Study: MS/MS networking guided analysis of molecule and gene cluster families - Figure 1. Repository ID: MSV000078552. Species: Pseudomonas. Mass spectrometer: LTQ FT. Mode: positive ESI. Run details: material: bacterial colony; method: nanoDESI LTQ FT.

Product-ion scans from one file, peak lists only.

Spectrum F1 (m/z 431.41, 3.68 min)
204.1976 [11] / 208.2497 [999] / 224.1987 [86] / 225.2591 [14] / 260.1982 [35] / 285.3402 [11] / 299.2314 [12] / 301.2759 [13] / 303.2896 [299] / 304.3196 [63] / 315.2668 [10] / 316.3377 [13] / 333.3722 [11] / 370.3943 [18] / 386.3724 [15] / 387.3771 [30] / 388.4373 [24] / 395.3529 [15] / 396.3708 [10] / 412.3345 [98] / 413.4245 [293] / 414.3961 [98] / 421.8408 [15]

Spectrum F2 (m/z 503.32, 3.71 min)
175.1374 [111] / 224.2713 [243] / 258.1928 [96] / 276.2150 [117] / 288.0978 [99] / 298.1865 [117] / 299.1168 [100] / 355.2336 [181] / 356.2375 [147] / 369.2223 [138] / 371.2029 [120] / 373.2522 [105] / 374.2330 [186] / 387.3790 [152] / 388.2492 [100] / 389.2376 [143] / 403.3471 [103] / 412.1630 [127] / 413.3285 [101] / 430.2353 [289] / 438.1750 [151] / 458.2666 [246] / 459.2010 [172] / 466.1857 [115] / 484.2889 [999] / 485.2686 [971] / 486.2980 [272] / 493.5295 [106]

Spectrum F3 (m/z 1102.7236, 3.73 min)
478.3503 [64] / 508.4542 [49] / 591.4329 [143] / 592.4413 [110] / 621.4897 [137] / 622.4532 [94] / 704.4728 [999] / 705.4518 [863] / 706.4832 [289] / 802.5039 [63] / 803.4344 [57] / 819.4738 [59] / 820.5087 [62] / 876.5635 [49] / 877.5193 [60] / 943.6278 [74] / 944.5836 [117] / 945.6337 [48] / 974.5933 [90] / 975.5656 [149] / 976.5433 [68] / 989.5602 [430] / 990.5435 [709] / 991.5652 [272] / 1005.5117 [54] / 1084.6407 [70] / 1085.6268 [180] / 1086.5944 [143]

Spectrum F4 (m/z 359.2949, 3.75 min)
158.1895 [150] / 175.1271 [165] / 183.1076 [414] / 209.2668 [735] / 211.2073 [676] / 226.2256 [172] / 227.1451 [150] / 230.2346 [360] / 243.2971 [175] / 245.1641 [534] / 246.3031 [129] / 260.3226 [140] / 261.2980 [127] / 263.1485 [191] / 271.2404 [119] / 284.2092 [110] / 287.2327 [112] / 296.2548 [110] / 312.2557 [315] / 313.1579 [458] / 314.1385 [245] / 323.2721 [154] / 330.3475 [131] / 332.3650 [143] / 340.2033 [999] / 341.2433 [440] / 342.2635 [223] / 349.8970 [145]

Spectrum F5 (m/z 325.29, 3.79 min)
163.0903 [73] / 166.1571 [77] / 195.1248 [242] / 196.1041 [129] / 208.1770 [102] / 209.2556 [133] / 211.1029 [252] / 212.1978 [82] / 225.1866 [68] / 227.1313 [145] / 229.2426 [107] / 234.0870 [111] / 235.1725 [130] / 249.2163 [121] / 253.1992 [156] / 260.2248 [86] / 264.2542 [101] / 278.0521 [358] / 279.1556 [262] / 280.2221 [351] / 288.1863 [164] / 289.0432 [102] / 290.3111 [74] / 296.2496 [233] / 306.1415 [999] / 307.1282 [609] / 308.2566 [262] / 316.7021 [69]

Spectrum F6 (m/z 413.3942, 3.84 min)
129.0776 [73] / 174.9291 [56] / 187.2036 [48] / 204.2628 [50] / 206.1843 [80] / 208.2345 [999] / 226.1930 [59] / 229.2060 [46] / 244.2348 [116] / 260.3241 [77] / 286.2838 [157] / 287.2673 [102] / 288.2791 [139] / 299.3130 [88] / 301.3677 [46] / 302.2021 [62] / 317.3903 [79] / 318.3516 [366] / 319.3555 [101] / 360.2968 [51] / 370.2831 [73] / 371.3569 [145] / 372.3809 [194] / 396.2216 [183] / 397.2857 [207] / 398.2875 [342] / 399.3955 [68] / 405.7442 [58]

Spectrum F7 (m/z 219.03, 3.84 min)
74.0400 [47] / 82.1063 [39] / 89.0963 [25] / 122.0303 [29] / 130.0489 [61] / 131.1027 [23] / 136.1124 [33] / 138.1824 [27] / 145.1768 [28] / 148.1924 [26] / 156.1908 [29] / 158.0849 [36] / 159.0595 [50] / 160.1767 [25] / 172.0642 [49] / 173.1210 [91] / 174.1001 [74] / 175.1514 [808] / 177.0855 [25] / 178.2208 [26] / 182.0923 [88] / 182.9747 [50] / 190.0218 [28] / 192.2414 [43] / 200.1286 [999] / 201.0611 [494] / 202.1610 [204] / 209.9787 [52]

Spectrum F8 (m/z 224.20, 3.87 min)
84.0874 [61] / 86.0644 [17] / 96.0107 [999] / 97.1275 [94] / 110.0289 [49] / 112.1490 [46] / 113.0092 [19] / 122.1520 [11] / 123.0495 [11] / 124.1487 [115] / 130.0262 [55] / 137.1514 [11] / 138.1045 [20] / 141.1741 [24] / 164.1956 [13] / 167.1949 [24] / 169.0882 [26] / 177.1664 [33] / 178.0718 [73] / 179.0954 [45] / 180.1899 [60] / 181.1614 [34] / 182.2178 [24] / 195.0574 [51] / 196.1582 [19] / 205.1644 [91] / 206.1991 [813] / 207.2150 [524]

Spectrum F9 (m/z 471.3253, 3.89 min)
224.2080 [999] / 225.1754 [41] / 226.2067 [48] / 229.2901 [46] / 239.2054 [35] / 244.2277 [90] / 245.2231 [41] / 256.2888 [61] / 260.0426 [41] / 324.2394 [40] / 325.3374 [39] / 339.2534 [47] / 342.2207 [45] / 343.2911 [77] / 354.2546 [42] / 355.2158 [56] / 357.3669 [48] / 358.3466 [52] / 372.2708 [72] / 410.3300 [56] / 426.2981 [35] / 427.3861 [257] / 435.1478 [54] / 452.2822 [188] / 453.3206 [538] / 454.3280 [308] / 455.2828 [82] / 461.5097 [44]

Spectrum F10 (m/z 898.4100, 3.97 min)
313.1016 [31] / 455.3700 [15] / 486.2158 [67] / 487.3712 [33] / 556.2247 [15] / 565.6124 [20] / 585.1550 [22] / 586.2485 [999] / 587.3583 [367] / 616.2045 [19] / 668.3793 [15] / 705.2628 [21] / 736.2195 [18] / 768.7286 [20] / 770.5074 [21] / 771.5853 [14] / 798.2952 [40] / 799.3605 [34] / 839.3641 [15] / 845.6759 [18] / 848.7572 [15] / 853.7124 [19] / 855.2777 [20] / 863.4276 [17] / 879.2747 [39] / 880.3099 [107] / 881.4384 [61] / 882.6625 [23]

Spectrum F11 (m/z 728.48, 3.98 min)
465.3858 [166] / 487.3546 [467] / 505.1877 [120] / 527.4799 [163] / 546.4237 [123] / 561.7698 [187] / 582.1194 [164] / 599.3381 [126] / 600.2130 [133] / 608.2261 [151] / 611.5035 [130] / 612.4279 [361] / 641.3864 [341] / 653.4536 [137] / 656.2785 [194] / 658.4721 [138] / 665.3602 [119] / 666.6761 [176] / 683.3385 [355] / 684.4778 [347] / 685.2897 [298] / 692.3461 [250] / 693.4517 [291] / 697.1583 [119] / 709.3970 [999] / 710.3179 [945] / 711.4164 [583] / 718.5293 [203]

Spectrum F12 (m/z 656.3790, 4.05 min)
209.2105 [45] / 215.1766 [73] / 409.3420 [56] / 413.4554 [38] / 422.3836 [44] / 424.3646 [40] / 426.2972 [44] / 427.2809 [93] / 429.3693 [59] / 447.4555 [143] / 449.5148 [39] / 522.3781 [46] / 523.2931 [41] / 526.2071 [112] / 527.2954 [257] / 528.2954 [93] / 541.2740 [52] / 542.2451 [43] / 593.3262 [53] / 603.3918 [53] / 611.4201 [50] / 620.3679 [56] / 621.4506 [71] / 629.5685 [144] / 637.2380 [256] / 638.3034 [999] / 639.3071 [383] / 640.3525 [46]

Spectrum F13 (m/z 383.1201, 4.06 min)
156.0746 [100] / 188.1559 [162] / 224.2377 [164] / 235.2192 [94] / 236.7816 [88] / 251.2270 [146] / 254.1734 [233] / 256.2793 [89] / 267.2236 [110] / 269.2217 [240] / 270.2749 [82] / 283.2581 [85] / 284.1786 [127] / 285.2523 [173] / 286.3509 [87] / 311.1310 [121] / 322.1359 [211] / 323.3648 [814] / 324.3562 [84] / 325.1988 [116] / 334.2670 [110] / 338.4155 [139] / 346.1293 [109] / 354.3016 [115] / 364.1776 [999] / 365.2024 [444] / 366.2174 [103] / 373.1300 [203]

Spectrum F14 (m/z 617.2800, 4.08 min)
328.3804 [91] / 381.4344 [90] / 402.3022 [102] / 409.4023 [999] / 410.4203 [212] / 411.3519 [211] / 454.3609 [73] / 469.3386 [101] / 470.3061 [90] / 487.2581 [78] / 488.4062 [103] / 496.3547 [72] / 499.1650 [94] / 501.4101 [231] / 502.3184 [143] / 519.4602 [187] / 546.5831 [84] / 556.4916 [111] / 557.3601 [165] / 558.3618 [93] / 571.4785 [92] / 572.4108 [247] / 573.3981 [118] / 580.3247 [121] / 581.3354 [85] / 598.3586 [808] / 599.3485 [796] / 600.3331 [250]

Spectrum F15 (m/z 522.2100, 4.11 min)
301.2676 [99] / 320.3251 [121] / 350.2295 [315] / 359.1428 [115] / 374.2754 [126] / 375.2745 [126] / 393.3607 [147] / 394.3543 [164] / 407.3203 [193] / 408.2202 [153] / 409.2717 [114] / 410.2948 [185] / 419.1867 [105] / 422.4212 [115] / 424.1818 [112] / 451.3387 [142] / 467.5143 [101] / 468.4650 [112] / 478.4040 [217] / 479.3198 [108] / 485.3079 [146] / 486.3777 [281] / 487.2469 [139] / 503.2563 [994] / 504.2701 [999] / 505.1849 [685] / 506.2688 [280] / 512.1553 [288]

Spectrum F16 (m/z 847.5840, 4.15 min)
424.2743 [999] / 433.5143 [160] / 515.3922 [88] / 548.7021 [65] / 608.6278 [65] / 630.3082 [85] / 658.8998 [70] / 690.3306 [67] / 701.0132 [127] / 717.3454 [67] / 718.4362 [74] / 720.4419 [77] / 728.4149 [140] / 733.7048 [74] / 749.0326 [59] / 749.9192 [67] / 751.8899 [75] / 786.4301 [59] / 802.2812 [69] / 804.4335 [99] / 809.7828 [89] / 812.5262 [60] / 819.0061 [66] / 820.4120 [72] / 828.2975 [292] / 829.3610 [377] / 830.3724 [384] / 831.3909 [119]

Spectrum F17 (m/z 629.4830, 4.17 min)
209.2536 [46] / 274.3394 [39] / 315.3873 [38] / 316.3557 [78] / 317.3090 [35] / 355.4272 [50] / 394.4311 [36] / 395.3169 [49] / 414.4633 [211] / 415.4428 [49] / 422.3865 [590] / 423.3545 [999] / 424.3649 [214] / 425.4213 [36] / 502.3381 [34] / 503.2696 [34] / 504.4186 [60] / 515.3053 [34] / 516.3530 [32] / 532.4745 [98] / 533.4537 [443] / 534.3938 [125] / 586.5015 [44] / 587.6102 [125] / 612.3462 [204] / 613.3915 [205] / 614.4335 [96] / 621.5438 [34]

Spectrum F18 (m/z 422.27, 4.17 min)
207.2237 [198] / 208.2553 [357] / 216.1385 [575] / 230.1340 [161] / 241.0356 [144] / 244.2047 [162] / 260.2449 [269] / 302.2159 [209] / 304.1855 [155] / 308.2074 [128] / 315.2520 [293] / 316.2833 [999] / 317.3242 [294] / 324.1698 [189] / 338.2878 [175] / 365.3473 [277] / 376.3433 [167] / 377.4425 [188] / 378.3749 [390] / 386.1934 [207] / 394.2996 [396] / 399.6516 [304] / 400.3769 [150] / 403.2132 [357] / 404.3117 [852] / 405.2484 [276] / 412.0793 [148] / 412.9815 [156]

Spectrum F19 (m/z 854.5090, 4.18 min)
349.9872 [285] / 351.0248 [291] / 414.4307 [239] / 440.3706 [316] / 512.3138 [382] / 527.2394 [177] / 529.4060 [238] / 544.4301 [175] / 638.4397 [794] / 639.4867 [339] / 647.6806 [201] / 672.4150 [182] / 674.2522 [267] / 691.2100 [260] / 692.1812 [762] / 725.6152 [271] / 726.6699 [215] / 739.3167 [170] / 740.3195 [200] / 772.5948 [222] / 792.4027 [227] / 794.4523 [557] / 810.1798 [385] / 811.7222 [179] / 824.7970 [234] / 836.4203 [991] / 837.4061 [999] / 838.3716 [349]

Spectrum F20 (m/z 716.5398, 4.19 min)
374.0501 [96] / 502.5567 [40] / 527.2501 [86] / 543.4034 [43] / 569.3819 [45] / 570.3141 [52] / 575.5708 [999] / 587.5025 [53] / 588.3824 [42] / 595.1699 [36] / 597.3103 [36] / 598.4131 [86] / 599.3256 [40] / 600.2471 [55] / 601.2869 [58] / 602.3621 [63] / 655.3143 [42] / 671.1541 [75] / 672.3890 [86] / 673.4268 [82] / 679.3424 [35] / 680.3647 [43] / 681.3576 [39] / 685.5952 [42] / 697.3627 [271] / 698.3823 [354] / 699.3453 [228] / 700.2456 [62]

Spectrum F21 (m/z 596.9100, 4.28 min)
255.1339 [999] / 272.1796 [355] / 349.9958 [75] / 351.1159 [80] / 354.2660 [88] / 368.2802 [189] / 385.3405 [69] / 410.3683 [93] / 434.2278 [104] / 449.2877 [102] / 450.3329 [79] / 464.3021 [71] / 465.2559 [72] / 467.2389 [113] / 468.1892 [128] / 481.3889 [104] / 482.2454 [89] / 506.2156 [82] / 507.1771 [106] / 552.0996 [200] / 553.3004 [138] / 561.3619 [86] / 577.5962 [131] / 578.3903 [632] / 579.3806 [648] / 580.3848 [249] / 587.1447 [81] / 587.9722 [67]

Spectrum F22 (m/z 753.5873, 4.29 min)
411.1712 [115] / 429.1105 [264] / 509.2330 [139] / 544.3904 [163] / 590.4689 [176] / 593.2799 [155] / 605.4391 [102] / 606.3885 [112] / 621.2926 [134] / 624.5942 [124] / 625.3549 [170] / 634.3289 [115] / 635.4058 [159] / 636.3837 [227] / 637.4819 [148] / 638.4314 [173] / 639.3711 [190] / 641.3121 [117] / 664.1702 [109] / 708.3270 [286] / 709.4607 [233] / 710.3912 [142] / 711.4585 [379] / 717.3640 [119] / 734.3248 [630] / 735.2657 [999] / 736.2858 [786] / 737.3217 [220]

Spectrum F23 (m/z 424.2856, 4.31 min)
148.0725 [747] / 149.1007 [595] / 219.2526 [112] / 232.1883 [475] / 233.2580 [856] / 234.1541 [167] / 235.2568 [146] / 248.3127 [436] / 249.2966 [539] / 264.3243 [681] / 265.2910 [999] / 266.2781 [138] / 269.3265 [94] / 270.1872 [103] / 271.1781 [164] / 273.2921 [101] / 297.2543 [131] / 298.2301 [92] / 301.2311 [118] / 310.2209 [125] / 328.3877 [140] / 379.3155 [207] / 380.3180 [127] / 381.3103 [390] / 382.3835 [103] / 397.3492 [267] / 407.3436 [890] / 408.3630 [328]

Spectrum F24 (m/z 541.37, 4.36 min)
208.1962 [185] / 330.3266 [117] / 332.1690 [148] / 395.1414 [134] / 409.3059 [188] / 410.4468 [130] / 412.2896 [306] / 413.2962 [196] / 421.2349 [123] / 423.2857 [123] / 424.3603 [147] / 425.3534 [151] / 426.2307 [143] / 427.2634 [347] / 428.4065 [112] / 430.1563 [284] / 441.2436 [111] / 469.2428 [132] / 496.3033 [174] / 497.3407 [246] / 498.2850 [120] / 505.3956 [121] / 522.3088 [751] / 523.2631 [999] / 524.2924 [700] / 525.3668 [184] / 531.5161 [120] / 532.8712 [123]

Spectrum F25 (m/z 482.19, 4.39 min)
319.1948 [248] / 334.1927 [100] / 335.3080 [68] / 350.2162 [80] / 352.2208 [124] / 353.2404 [207] / 362.1948 [87] / 364.1770 [102] / 366.2677 [150] / 367.3141 [89] / 368.3364 [162] / 378.2515 [125] / 380.2998 [85] / 392.2439 [84] / 406.2831 [96] / 410.3466 [124] / 419.3731 [78] / 420.2787 [72] / 424.3202 [137] / 436.4673 [116] / 437.2894 [434] / 438.2679 [130] / 445.2476 [113] / 446.2936 [89] / 463.2993 [999] / 464.2998 [609] / 465.3437 [200] / 472.1035 [139]

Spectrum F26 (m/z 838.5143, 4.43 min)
413.3735 [170] / 422.3429 [231] / 511.3690 [161] / 532.5239 [130] / 618.5876 [136] / 620.3871 [144] / 621.2358 [139] / 627.4644 [527] / 628.6110 [548] / 629.5204 [234] / 654.4317 [210] / 673.2275 [196] / 674.1566 [136] / 707.4011 [157] / 708.3793 [187] / 720.4375 [278] / 721.4139 [187] / 722.3896 [301] / 737.6093 [133] / 738.6766 [167] / 791.3319 [179] / 792.4443 [186] / 793.5317 [155] / 800.2977 [166] / 817.3707 [998] / 818.3927 [999] / 819.2605 [518] / 827.0665 [136]

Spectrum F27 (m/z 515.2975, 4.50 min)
288.2891 [146] / 301.2278 [186] / 308.0320 [266] / 344.0986 [115] / 353.3260 [129] / 365.0586 [153] / 367.2536 [112] / 368.1818 [175] / 383.2701 [171] / 384.4142 [147] / 385.3535 [363] / 386.2127 [999] / 387.2882 [152] / 399.3564 [140] / 400.2878 [175] / 401.2139 [168] / 425.1591 [181] / 426.2229 [127] / 452.1973 [728] / 453.3268 [205] / 471.2983 [165] / 478.3624 [111] / 479.4594 [109] / 496.2742 [726] / 497.2509 [902] / 498.2177 [633] / 499.2163 [185] / 504.7222 [152]

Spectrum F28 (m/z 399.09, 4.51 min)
188.0847 [98] / 195.1822 [80] / 226.1898 [90] / 230.1499 [87] / 236.2389 [150] / 251.2579 [114] / 267.1810 [96] / 269.2005 [109] / 270.2665 [120] / 271.1576 [89] / 283.2191 [84] / 284.2304 [85] / 285.2258 [242] / 286.2597 [98] / 299.2255 [199] / 301.3302 [257] / 308.2771 [141] / 309.3050 [96] / 327.1581 [125] / 338.2462 [99] / 339.1570 [87] / 352.2319 [107] / 353.3254 [106] / 354.2243 [203] / 380.1425 [999] / 381.1234 [649] / 382.0859 [89] / 383.0920 [119]

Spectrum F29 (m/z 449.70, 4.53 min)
204.1561 [57] / 206.1362 [55] / 208.2460 [57] / 209.1537 [46] / 220.2684 [75] / 261.3003 [61] / 262.2908 [180] / 286.3280 [48] / 301.2549 [99] / 302.2788 [176] / 303.2803 [47] / 319.2226 [54] / 320.3108 [999] / 321.2823 [155] / 333.2048 [49] / 335.1911 [62] / 359.3200 [48] / 377.2911 [54] / 393.1722 [106] / 404.2972 [86] / 405.2666 [93] / 412.2502 [60] / 413.2714 [81] / 430.3669 [857] / 431.3307 [388] / 432.3820 [84] / 439.1860 [50] / 439.9780 [83]

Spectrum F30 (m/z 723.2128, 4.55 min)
380.9939 [88] / 382.2376 [129] / 383.1727 [101] / 472.3178 [103] / 486.2801 [286] / 506.3463 [91] / 561.2111 [125] / 564.4489 [99] / 577.4557 [133] / 579.3571 [163] / 595.4021 [219] / 596.1952 [147] / 597.2769 [177] / 609.4850 [118] / 610.5131 [203] / 611.4197 [104] / 619.4304 [108] / 651.4385 [107] / 654.3130 [120] / 665.3535 [171] / 680.4561 [159] / 681.4282 [176] / 682.2994 [109] / 696.2145 [106] / 706.4067 [336] / 707.3356 [632] / 708.3796 [999] / 709.3650 [292]
